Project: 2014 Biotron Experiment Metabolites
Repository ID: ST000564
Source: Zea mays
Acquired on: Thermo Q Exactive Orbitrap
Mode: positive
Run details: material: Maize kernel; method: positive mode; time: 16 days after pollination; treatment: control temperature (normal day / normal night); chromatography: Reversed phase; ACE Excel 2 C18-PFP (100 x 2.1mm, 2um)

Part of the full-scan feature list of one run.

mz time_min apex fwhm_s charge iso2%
101.066 14.47 6.3e4 5 - -
331.225 14.48 8.5e4 5 - -
121.102 14.48 6.7e4 6 - -
101.098 14.48 5.4e4 32 - -
113.097 14.50 6.4e4 6 - -
269.248 14.50 4.9e4 5 - -
963.601 14.51 2.7e5 31 - -
251.164 14.51 8.9e4 7 - -
270.243 14.51 5.4e4 4 - -
272.259 14.51 5.4e4 15 - -
269.211 14.52 2.9e5 7 1 -
463.303 14.52 1.3e5 11 1 -
458.348 14.52 1.1e5 13 - -
84.058 14.53 2.4e5 13 - -
89.507 14.55 6.4e5 10 - -
617.513 14.55 4.4e5 29 1 -
225.221 14.55 2.4e5 6 1 -
958.654 14.55 1.7e5 28 - -
83.082 14.55 1.2e5 7 - -
88.510 14.55 5.2e4 21 - -
101.046 14.56 5.1e4 20 - -
311.165 14.56 5.1e4 5 - -
111.519 14.58 1.0e5 122 - -
81.521 14.60 3.4e5 7 - -
277.216 14.60 8.6e4 9 - -
959.654 14.61 9.6e4 31 - -
498.275 14.61 4.8e4 5 - -
271.227 14.63 1.6e5 7 1 -
317.208 14.63 9.0e4 7 - -
277.181 14.64 3.6e5 5 1 -
262.144 14.64 1.5e5 5 - -
253.217 14.64 1.2e5 6 - -
101.098 14.64 6.0e4 19 - -
512.416 14.64 5.1e4 4 - -
441.223 14.64 5.1e4 5 - -
740.524 14.66 5.8e4 90 - -
599.504 14.66 5.0e4 30 - -
90.507 14.67 1.6e5 13 - -
419.278 14.67 1.2e5 13 1 -
375.250 14.67 9.9e4 13 - -
414.323 14.67 9.5e4 13 1 -
101.066 14.67 5.6e4 10 - -
207.081 14.68 3.5e5 6 1 -
84.058 14.68 2.4e5 6 - -
310.238 14.68 2.3e5 6 1 -
221.154 14.68 1.0e5 6 - -
207.175 14.71 7.8e4 7 - -
101.044 14.71 5.4e4 18 - -
81.521 14.72 2.8e5 7 - -
324.290 14.72 2.1e5 5 1 -
365.135 14.72 2.0e5 8 1 -
346.273 14.72 1.7e5 6 1 -
90.507 14.72 1.5e5 10 - -
163.076 14.72 1.3e5 8 - -
83.082 14.72 1.3e5 6 - -
449.266 14.72 1.2e5 24 - -
343.155 14.72 8.0e4 8 - -
471.249 14.72 6.8e4 27 - -
279.232 14.73 3.1e5 6 1 -
111.523 14.73 2.0e5 163 - -
83.041 14.73 1.5e5 18 - -
816.653 14.73 9.0e4 51 1 -
319.225 14.73 8.0e4 6 - -
278.248 14.73 7.8e4 27 - -
97.515 14.73 6.3e4 83 - -
468.390 14.73 5.7e4 5 - -
382.344 14.73 5.4e4 7 - -
473.346 14.73 5.2e4 4 - -
443.241 14.74 1.2e5 11 - -
183.139 14.74 7.5e4 6 - -
370.294 14.74 6.6e4 13 - -
89.507 14.76 6.3e5 3 - -
447.316 14.76 1.5e5 15 1 -
298.274 14.76 9.8e4 10 1 -
84.058 14.77 2.5e5 7 - -
403.247 14.77 1.1e5 12 1 -
576.510 14.77 7.2e4 7 - -
273.206 14.78 5.6e4 6 - -
81.046 14.79 1.5e5 123 - -
429.321 14.80 9.7e4 6 1 -
353.268 14.80 5.9e4 6 - -
81.521 14.82 2.2e5 6 - -
132.036 14.82 1.3e5 143 - -
424.365 14.83 7.8e4 6 - -
301.142 14.83 5.4e4 6 - -
149.024 14.84 5.9e5 7 1 -
296.258 14.84 2.8e5 8 1 -
186.982 14.84 7.3e4 183 - -
88.510 14.84 6.0e4 32 - -
205.087 14.85 3.8e5 7 1 -
313.143 14.85 2.3e5 5 1 -
190.051 14.85 7.4e4 7 - -
90.009 14.87 5.1e4 41 - -
317.209 14.87 4.8e4 6 - -
402.358 14.88 1.2e5 9 1 -
363.312 14.89 5.7e4 5 - -
89.009 14.89 5.3e4 36 - -
312.254 14.89 5.0e4 11 1 -
228.233 14.90 2.0e5 8 1 -
385.294 14.90 1.7e5 5 1 -
380.339 14.90 1.5e5 6 1 -
90.507 14.90 1.5e5 6 - -
112.520 14.90 7.6e4 65 - -
123.056 14.90 5.2e4 13 - -
109.023 14.91 5.7e5 153 - -
84.058 14.93 2.6e5 16 - -
271.228 14.93 1.6e5 7 1 -
253.217 14.95 1.2e5 7 1 -
336.328 14.95 7.7e4 9 - -
119.026 14.95 7.5e4 119 - -
480.159 14.95 6.4e4 5 1 -
81.521 14.97 1.8e5 10 - -
485.112 14.97 1.0e5 5 1 24
463.131 14.97 6.5e4 6 1 -
797.592 14.97 5.0e4 9 - -
341.267 14.98 3.1e5 5 1 -
319.284 14.98 1.2e5 5 1 -
857.520 14.98 9.7e4 54 - -
940.614 14.98 7.2e4 6 - -
445.121 14.98 5.2e4 5 1 -
336.310 14.99 1.9e5 5 1 -
852.561 15.00 5.8e4 40 - -
90.507 15.01 1.6e5 5 - -
836.535 15.01 5.5e4 58 - -
251.238 15.03 6.2e4 20 - -
413.233 15.05 2.0e5 25 1 -
344.316 15.05 6.4e4 5 - -
90.507 15.06 1.5e5 3 - -
254.248 15.09 5.1e5 7 1 -
716.525 15.09 2.0e5 49 - -
275.259 15.09 1.1e5 5 - -
791.528 15.09 6.0e4 41 - -
305.248 15.09 5.2e4 8 - -
420.764 15.10 2.2e5 145 2 -
319.225 15.10 4.9e4 4 - -
299.258 15.12 1.3e5 7 1 -
209.191 15.13 4.0e5 5 1 -
858.521 15.13 5.5e4 33 - -
524.372 15.14 1.6e5 10 1 -
81.521 15.14 1.4e5 9 - -
835.537 15.14 1.0e5 58 - -
291.232 15.14 8.7e4 13 - -
717.525 15.14 8.4e4 44 - -
90.507 15.15 1.5e5 17 - -
91.505 15.15 6.9e4 98 - -
804.550 15.16 1.2e5 157 - -
273.221 15.16 8.8e4 14 1 -
403.232 15.19 7.7e4 4 - -
772.580 15.19 7.0e4 13 - -
742.528 15.19 6.9e4 24 - -
425.216 15.19 6.5e4 5 - -
421.767 15.19 6.3e4 45 - -
141.959 15.19 5.5e4 113 - -
133.033 15.19 5.3e4 45 - -
180.990 15.19 5.1e4 121 - -
199.170 15.20 5.3e5 5 1 -
111.117 15.20 2.7e5 6 1 -
129.128 15.20 7.0e4 8 - -
287.222 15.20 4.9e4 4 - -
132.532 15.24 3.9e5 215 - -
133.530 15.24 7.7e4 94 - -
311.256 15.24 5.7e4 12 - -
101.046 15.24 5.1e4 4 - -
89.507 15.25 6.7e5 15 - -
83.042 15.25 1.6e5 15 - -
298.246 15.25 8.3e4 7 - -
352.322 15.25 6.8e4 7 - -
374.304 15.25 4.9e4 6 - -
84.045 15.26 1.9e5 106 - -
371.185 15.26 1.2e5 6 1 -
349.200 15.26 7.7e4 5 - -
449.306 15.26 5.6e4 24 - -
246.132 15.26 5.3e4 4 - -
355.286 15.27 4.1e5 6 1 -
83.081 15.27 1.8e5 77 - -
340.285 15.30 1.2e5 5 - -
391.251 15.31 2.5e5 24 1 -
784.582 15.31 1.6e5 157 - -
372.348 15.31 4.9e4 7 - -
285.279 15.32 8.9e4 7 - -
301.219 15.32 5.4e4 22 - -
103.956 15.32 5.0e4 58 - -
576.507 15.33 2.9e5 31 - -
300.290 15.33 6.7e4 5 - -
478.288 15.33 5.5e4 10 - -
315.280 15.35 5.5e4 25 - -
223.206 15.36 5.7e5 6 1 -
443.243 15.36 9.4e4 6 - -
125.096 15.36 6.5e4 7 - -
634.544 15.38 1.2e5 22 - -
486.274 15.41 2.2e5 28 - -
407.279 15.41 9.8e4 5 1 -
90.507 15.42 1.4e5 6 - -
429.262 15.42 9.9e4 6 - -
942.612 15.42 8.2e4 23 - -
533.399 15.42 5.4e4 16 - -
498.333 15.42 5.3e4 15 - -
594.515 15.43 4.0e5 25 - -
204.087 15.43 7.5e4 45 - -
225.619 15.43 6.4e4 5 - -
355.286 15.46 3.4e5 7 1 -
246.133 15.46 8.2e4 6 2 -
245.226 15.46 7.4e4 20 - -
84.058 15.47 2.9e5 24 - -
497.327 15.47 1.6e5 17 - -
81.521 15.47 1.2e5 5 - -
595.520 15.47 9.9e4 23 - -
331.284 15.47 9.3e4 27 1 -
425.340 15.47 8.1e4 19 1 -
635.545 15.47 5.8e4 21 - -
937.652 15.47 5.0e4 4 - -
263.237 15.48 5.3e5 23 1 -
83.081 15.48 2.0e5 4 - -
475.345 15.48 1.9e5 18 1 -
486.774 15.48 1.4e5 29 2 -
746.603 15.48 1.3e5 126 - -
756.556 15.49 1.1e5 94 - -
577.514 15.49 8.5e4 92 - -
774.598 15.49 5.5e4 39 - -
183.988 15.51 5.1e4 20 - -
782.574 15.52 6.7e5 130 - -
84.058 15.52 2.9e5 4 - -
281.268 15.52 1.9e5 20 - -
205.123 15.52 5.8e4 20 - -
89.507 15.53 6.1e5 23 - -
772.589 15.54 6.7e4 16 - -
86.097 15.54 6.0e4 31 - -
225.091 15.56 5.0e4 4 - -
183.087 15.57 6.7e4 190 - -
274.159 15.57 5.2e4 5 - -
90.507 15.58 1.5e5 15 - -
121.101 15.58 5.3e4 7 - -
84.058 15.60 2.8e5 5 - -
352.321 15.60 2.1e5 9 1 -
759.574 15.60 9.4e4 113 - -
481.334 15.60 4.8e4 20 - -
844.660 15.62 1.8e5 70 - -
374.303 15.62 1.5e5 10 1 -
410.375 15.62 7.9e4 5 - -
83.041 15.64 1.8e5 8 - -
101.044 15.64 6.6e4 17 - -
81.521 15.65 9.1e4 8 - -
102.536 15.65 7.9e4 27 - -
429.261 15.68 5.0e4 6 - -
339.291 15.70 3.0e5 25 1 -
601.520 15.70 1.8e5 27 - -
407.183 15.70 9.1e4 18 1 -
499.282 15.70 7.1e4 21 2 -
619.532 15.71 5.3e5 27 1 12
783.572 15.71 3.6e5 163 - -
966.627 15.71 2.9e5 27 1 -
960.668 15.75 2.8e5 26 1 20
84.058 15.75 2.7e5 40 - -
785.584 15.75 4.9e4 35 - -
965.616 15.76 4.6e5 27 - -
119.086 15.76 5.0e4 8 - -
772.578 15.77 7.3e4 14 - -
81.521 15.79 7.1e4 3 - -
83.041 15.81 1.6e5 23 - -
101.046 15.81 6.1e4 15 - -
602.521 15.82 7.0e4 26 - -
459.246 15.83 8.1e4 56 - -
554.177 15.85 1.6e5 6 1 38
962.673 15.85 5.4e4 26 - -
559.129 15.86 6.8e4 6 1 35
90.507 15.88 1.4e5 14 - -
81.521 15.90 7.9e4 5 - -
101.098 15.90 7.1e4 26 - -
859.533 15.90 6.3e4 50 1 -
116.053 15.91 5.5e4 6 - -
219.174 15.92 1.5e5 7 - -
714.554 15.92 5.5e4 12 1 -
810.594 15.93 2.9e5 92 - -
599.502 15.93 5.3e4 26 - -
235.205 15.94 2.7e5 7 1 -
81.045 15.96 1.6e5 70 - -
83.042 15.97 1.7e5 22 - -
427.245 15.98 1.8e5 7 1 -
331.284 15.98 5.1e4 5 - -
419.282 15.98 5.1e4 12 - -
127.112 15.99 1.5e5 7 - -
422.291 15.99 1.3e5 6 1 -
405.262 15.99 1.1e5 7 - -
617.512 15.99 8.4e4 5 - -
91.505 16.03 6.5e4 29 - -
81.521 16.04 9.4e4 31 - -
265.216 16.04 5.2e4 6 - -
497.264 16.05 7.5e4 10 2 -
772.578 16.05 5.0e4 4 - -
956.629 16.07 3.5e5 10 1 21
100.059 16.07 5.5e4 221 - -
597.490 16.08 7.2e4 8 1 -
443.411 16.08 5.4e4 88 - -
961.587 16.09 5.6e5 11 1 19
335.257 16.09 1.5e5 10 1 -
810.600 16.10 2.6e5 4 - -
98.014 16.12 5.7e4 33 - -
412.779 16.13 5.9e4 10 - -
185.092 16.16 2.4e5 219 - -
436.232 16.16 1.8e5 84 - -
90.507 16.16 1.3e5 22 - -
327.325 16.16 8.4e4 55 1 -
756.544 16.16 7.0e4 37 - -
186.185 16.16 5.4e4 93 - -
551.502 16.20 8.8e4 66 - -
407.183 16.23 4.8e4 6 - -
442.408 16.24 1.4e5 120 - -
833.513 16.24 7.7e4 34 - -
772.589 16.24 5.6e4 9 - -
284.331 16.25 8.5e4 30 - -
237.221 16.25 5.6e4 15 - -
331.284 16.25 5.0e4 9 - -
337.234 16.26 1.0e5 15 - -
101.066 16.26 9.2e4 13 - -
573.489 16.26 8.4e4 28 1 -
315.253 16.27 3.7e5 14 1 -
637.304 16.27 3.0e5 6 1 9
654.333 16.27 2.0e5 6 1 -
695.356 16.27 1.3e5 5 1 -
255.232 16.27 6.6e4 8 - -
659.290 16.29 1.1e5 6 1 -
737.370 16.29 5.6e4 4 - -
430.390 16.30 1.3e5 8 1 -
81.045 16.31 1.6e5 15 - -
427.244 16.33 1.1e5 7 1 -
787.665 16.33 5.0e4 6 - -
756.598 16.33 5.0e4 9 - -
127.112 16.35 1.7e5 6 - -
422.292 16.35 5.4e4 6 - -
84.058 16.36 2.8e5 6 - -
90.507 16.37 1.2e5 5 - -
797.591 16.37 7.1e4 69 - -
782.574 16.41 5.7e5 3 - -
89.507 16.41 4.2e5 4 - -
452.242 16.41 3.1e5 85 1 -
281.248 16.41 6.6e4 7 - -
801.615 16.42 5.9e4 6 - -
237.221 16.42 5.6e4 6 - -
112.520 16.43 7.0e4 11 - -
89.507 16.48 4.6e5 15 - -
81.045 16.48 1.8e5 3 - -
157.084 16.49 5.3e4 32 - -
81.045 16.54 1.7e5 5 - -
772.578 16.54 6.2e4 12 - -
745.598 16.55 1.1e5 137 - -
758.564 16.58 1.7e5 145 - -
86.097 16.58 6.3e4 55 - -
98.985 16.59 1.1e5 44 - -
397.382 16.61 2.2e5 9 1 -
90.507 16.61 1.0e5 16 - -
102.536 16.61 7.0e4 26 - -
801.624 16.61 6.8e4 119 - -
405.263 16.61 5.6e4 4 - -
237.221 16.61 5.0e4 5 - -
762.594 16.62 8.8e4 108 1 -
427.245 16.62 7.5e4 7 1 -
787.665 16.62 5.6e4 13 - -
742.581 16.62 5.0e4 9 1 -
81.521 16.64 7.2e4 14 - -
83.041 16.65 1.9e5 6 - -
101.044 16.65 8.1e4 14 - -
83.081 16.67 2.1e5 62 - -
103.075 16.70 5.9e4 14 - -
86.097 16.70 5.8e4 7 - -
800.612 16.71 1.3e5 140 - -
101.097 16.71 9.9e4 14 - -
81.521 16.72 7.4e4 5 - -
89.507 16.73 4.3e5 19 - -
809.081 16.73 8.7e4 36 - -
813.619 16.76 1.4e5 114 - -
84.045 16.77 2.1e5 13 - -
123.049 16.77 6.8e4 18 - -
207.124 16.78 1.2e5 140 - -
251.238 16.78 6.1e4 4 - -
761.587 16.79 2.4e5 132 - -
815.637 16.79 1.4e5 117 - -
224.012 16.79 1.3e5 32 - -
130.534 16.81 4.0e5 28 - -
143.082 16.81 3.3e5 216 - -
131.035 16.81 7.4e4 9 - -
103.956 16.81 6.5e4 48 - -
834.598 16.81 6.3e4 19 - -
90.009 16.81 4.8e4 5 - -
101.099 16.82 1.3e5 12 - -
128.144 16.82 7.3e4 43 - -
81.521 16.82 7.3e4 6 - -
424.398 16.82 6.0e4 7 1 -
630.522 16.82 5.3e4 13 - -
810.590 16.83 3.5e5 53 - -
781.558 16.83 1.8e5 36 - -
179.070 16.83 7.7e4 5 - -
172.072 16.83 6.8e4 81 - -
291.196 16.84 1.1e5 4 - -
111.067 16.84 8.3e4 89 - -
151.123 16.84 6.7e4 24 - -
176.118 16.84 6.2e4 24 - -
774.598 16.84 6.2e4 39 - -
461.330 16.84 5.6e4 22 - -
123.092 16.85 3.7e5 131 - -
94.066 16.85 1.6e5 69 - -
